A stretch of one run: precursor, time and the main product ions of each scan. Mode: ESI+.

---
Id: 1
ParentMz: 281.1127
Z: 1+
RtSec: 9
mz_array: [87.045, 89.060, 107.072, 113.965, 147.057, 175.052, 193.063, 193.100, 206.870, 208.887, 213.891, 215.905, 219.076, 220.080, 226.896, 229.908, 231.899, 236.882, 237.087, 238.092, 241.888, 257.878, 259.895]
intensity_array: [5, 31, 30, 3, 5, 14, 4, 31, 3, 17, 4, 3, 100, 17, 4, 9, 56, 36, 43, 4, 24, 3, 36]

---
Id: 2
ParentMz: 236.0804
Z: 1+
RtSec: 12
mz_array: [89.061, 111.045, 155.070, 163.030, 169.933, 173.083, 181.039, 183.912, 185.930, 193.097, 201.922, 203.941, 213.922, 214.086, 214.926, 219.933, 231.937, 236.080]
intensity_array: [4, 4, 28, 10, 17, 6, 3, 26, 4, 9, 29, 23, 100, 9, 8, 12, 17, 36]

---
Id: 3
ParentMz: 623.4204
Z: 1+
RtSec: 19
mz_array: [114.092, 158.117, 159.121, 289.212, 290.215]
intensity_array: [18, 62, 6, 100, 18]

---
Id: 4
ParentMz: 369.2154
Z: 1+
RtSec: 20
mz_array: [114.092, 158.117, 176.128, 177.131, 194.094, 202.144, 238.120, 239.123, 240.117, 245.186, 246.189, 289.212, 290.215, 369.215]
intensity_array: [33, 37, 82, 7, 11, 25, 100, 14, 27, 47, 4, 30, 4, 19]

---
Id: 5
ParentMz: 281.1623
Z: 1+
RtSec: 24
mz_array: [114.092, 115.095, 158.117, 245.186, 246.189]
intensity_array: [52, 3, 14, 100, 14]

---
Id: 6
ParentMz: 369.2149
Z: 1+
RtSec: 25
mz_array: [100.076, 114.092, 153.107, 158.117, 176.128, 177.132, 194.094, 202.144, 238.120, 239.124, 240.117, 245.186, 246.189, 289.212, 290.214, 369.215]
intensity_array: [3, 41, 4, 36, 76, 6, 10, 27, 100, 12, 24, 56, 6, 31, 5, 20]

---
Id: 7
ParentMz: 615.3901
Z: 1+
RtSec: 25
mz_array: [114.091, 115.095, 158.117, 159.121, 177.033, 231.043, 233.038, 289.212, 290.215, 291.216, 357.070]
intensity_array: [31, 4, 99, 17, 3, 5, 4, 100, 32, 7, 4]

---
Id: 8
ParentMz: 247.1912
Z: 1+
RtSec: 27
mz_array: [114.092, 115.095, 116.097, 158.117, 159.121, 160.122, 247.191]
intensity_array: [100, 77, 7, 13, 21, 3, 20]

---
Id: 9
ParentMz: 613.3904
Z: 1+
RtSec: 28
mz_array: [114.092, 158.117, 159.121, 177.033, 231.043, 235.021, 289.212, 290.215, 355.074]
intensity_array: [25, 80, 7, 7, 13, 3, 100, 15, 9]

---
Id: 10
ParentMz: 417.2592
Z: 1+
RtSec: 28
mz_array: [111.046, 114.092, 115.096, 145.112, 155.070, 158.117, 159.121, 167.123, 173.081, 174.087, 210.127, 217.111, 245.190, 417.259]
intensity_array: [6, 40, 3, 3, 9, 65, 6, 100, 32, 3, 4, 3, 3, 30]

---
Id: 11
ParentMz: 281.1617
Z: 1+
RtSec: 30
mz_array: [89.060, 114.092, 115.095, 136.062, 158.118, 193.097, 219.076, 237.087, 245.186, 246.189]
intensity_array: [4, 100, 10, 8, 15, 6, 8, 3, 99, 12]

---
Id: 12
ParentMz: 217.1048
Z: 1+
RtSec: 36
mz_array: [111.044, 114.092, 115.095, 129.055, 149.071, 155.070, 158.117, 173.081, 193.097, 217.105]
intensity_array: [3, 26, 2, 1, 1, 5, 1, 4, 6, 100]

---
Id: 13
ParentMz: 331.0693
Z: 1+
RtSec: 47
mz_array: [114.092, 123.057, 123.093, 141.024, 142.039, 151.046, 158.117, 159.033, 167.003, 185.012, 203.022, 204.026, 220.068, 221.033, 222.040, 228.077, 229.191, 331.069]
intensity_array: [16, 4, 4, 3, 19, 4, 11, 7, 3, 24, 100, 7, 4, 55, 5, 50, 8, 28]

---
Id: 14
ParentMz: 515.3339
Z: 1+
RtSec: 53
mz_array: [114.092, 158.120, 245.186, 246.189, 369.023, 387.035]
intensity_array: [57, 17, 100, 17, 3, 4]

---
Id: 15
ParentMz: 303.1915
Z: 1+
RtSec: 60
mz_array: [100.077, 101.060, 114.092, 115.095, 158.117, 172.099, 174.112, 202.144, 257.186]
intensity_array: [4, 8, 100, 9, 5, 4, 7, 16, 7]

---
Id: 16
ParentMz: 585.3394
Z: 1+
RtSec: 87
mz_array: [114.091, 123.093, 149.072, 158.117, 159.121, 193.100, 219.076, 220.083, 245.190, 341.160, 342.164, 585.338]
intensity_array: [39, 11, 3, 100, 11, 13, 41, 6, 7, 43, 13, 36]

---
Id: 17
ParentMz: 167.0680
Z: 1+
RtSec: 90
mz_array: [80.947, 84.960, 100.077, 102.971, 105.964, 109.066, 114.092, 115.971, 116.966, 117.967, 120.982, 123.082, 123.093, 124.076, 125.987, 126.091, 127.075, 139.053, 139.982, 143.999, 144.963, 145.112, 149.073, 150.076, 154.971, 158.118, 167.070]
intensity_array: [5, 100, 5, 25, 6, 4, 8, 6, 62, 4, 12, 6, 4, 10, 3, 67, 11, 4, 49, 6, 14, 9, 21, 4, 4, 11, 35]

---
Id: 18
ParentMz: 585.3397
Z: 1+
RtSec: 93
mz_array: [114.092, 123.092, 158.117, 159.121, 193.097, 219.076, 220.083, 245.189, 341.160, 342.163, 585.340]
intensity_array: [36, 13, 100, 9, 17, 40, 4, 8, 43, 10, 38]

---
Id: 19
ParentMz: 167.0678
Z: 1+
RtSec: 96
mz_array: [84.960, 102.971, 116.966, 120.981, 123.091, 124.076, 126.091, 127.075, 127.095, 139.982, 144.961, 149.071, 167.068]
intensity_array: [30, 7, 17, 3, 4, 3, 100, 9, 3, 14, 3, 11, 27]

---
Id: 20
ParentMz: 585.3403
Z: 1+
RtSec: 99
mz_array: [114.092, 123.092, 149.071, 158.118, 159.121, 193.097, 219.076, 220.083, 245.190, 341.160, 342.163, 585.340]
intensity_array: [38, 15, 6, 100, 11, 16, 37, 5, 6, 49, 12, 32]

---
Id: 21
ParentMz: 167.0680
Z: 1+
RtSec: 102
mz_array: [84.960, 102.971, 116.966, 120.981, 122.084, 123.092, 124.076, 126.091, 127.075, 127.095, 139.982, 144.961, 149.071, 150.055, 167.068]
intensity_array: [28, 7, 16, 5, 4, 8, 5, 100, 8, 4, 12, 3, 17, 3, 28]

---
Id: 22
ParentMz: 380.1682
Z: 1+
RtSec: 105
mz_array: [114.086, 114.093, 155.132, 192.914, 214.061, 217.108, 294.695, 354.208, 376.141]
intensity_array: [23, 100, 20, 22, 38, 20, 19, 22, 24]

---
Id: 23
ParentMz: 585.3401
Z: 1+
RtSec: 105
mz_array: [114.092, 123.093, 149.073, 158.117, 159.122, 193.100, 219.076, 245.186, 305.147, 341.160, 342.165, 585.337]
intensity_array: [37, 11, 5, 100, 9, 18, 38, 8, 58, 45, 8, 27]

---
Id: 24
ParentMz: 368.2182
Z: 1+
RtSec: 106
mz_array: [88.077, 114.093, 115.096, 158.117, 176.130, 193.100, 237.128, 368.217]
intensity_array: [6, 100, 8, 17, 6, 8, 7, 48]

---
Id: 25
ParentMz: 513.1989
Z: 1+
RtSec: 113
mz_array: [151.034, 173.018, 173.081, 253.055, 257.050, 257.103, 259.079, 279.081, 280.084, 385.097]
intensity_array: [19, 6, 4, 4, 19, 12, 6, 100, 13, 5]

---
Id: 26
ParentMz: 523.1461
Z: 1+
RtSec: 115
mz_array: [179.000, 271.026, 273.064, 288.028, 289.036, 290.039, 291.043, 306.039, 307.045]
intensity_array: [26, 15, 10, 25, 100, 15, 8, 5, 3]

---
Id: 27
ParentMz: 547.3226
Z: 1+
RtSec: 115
mz_array: [87.045, 114.092, 123.093, 155.070, 158.117, 159.121, 303.143, 547.322]
intensity_array: [11, 43, 3, 32, 100, 10, 19, 32]

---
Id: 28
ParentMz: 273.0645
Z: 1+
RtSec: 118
mz_array: [87.045, 100.991, 114.092, 119.002, 123.093, 124.077, 126.091, 137.012, 142.124, 145.017, 155.072, 158.118, 163.028, 164.033, 170.154, 171.160, 181.038, 188.080, 214.062, 231.089, 255.054, 257.065, 273.064]
intensity_array: [6, 9, 67, 22, 5, 9, 17, 9, 13, 8, 3, 11, 100, 5, 36, 3, 25, 7, 9, 4, 6, 10, 95]

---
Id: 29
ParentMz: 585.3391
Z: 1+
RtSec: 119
mz_array: [114.092, 123.092, 149.071, 158.117, 159.121, 193.097, 219.076, 245.186, 341.160, 342.163, 585.338]
intensity_array: [35, 9, 8, 100, 9, 18, 27, 7, 41, 9, 32]

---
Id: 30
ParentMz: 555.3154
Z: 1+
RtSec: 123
mz_array: [145.074, 189.063, 289.107, 289.121, 289.152, 290.155]
intensity_array: [12, 6, 3, 4, 100, 16]

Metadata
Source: Homo sapiens
Acquired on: Q Exactive
Study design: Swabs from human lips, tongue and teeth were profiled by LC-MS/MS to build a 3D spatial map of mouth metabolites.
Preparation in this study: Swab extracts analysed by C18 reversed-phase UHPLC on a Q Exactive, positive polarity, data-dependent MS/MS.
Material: mouth swab
Method: C18 RP-UHPLC, Q Exactive, positive mode
Study: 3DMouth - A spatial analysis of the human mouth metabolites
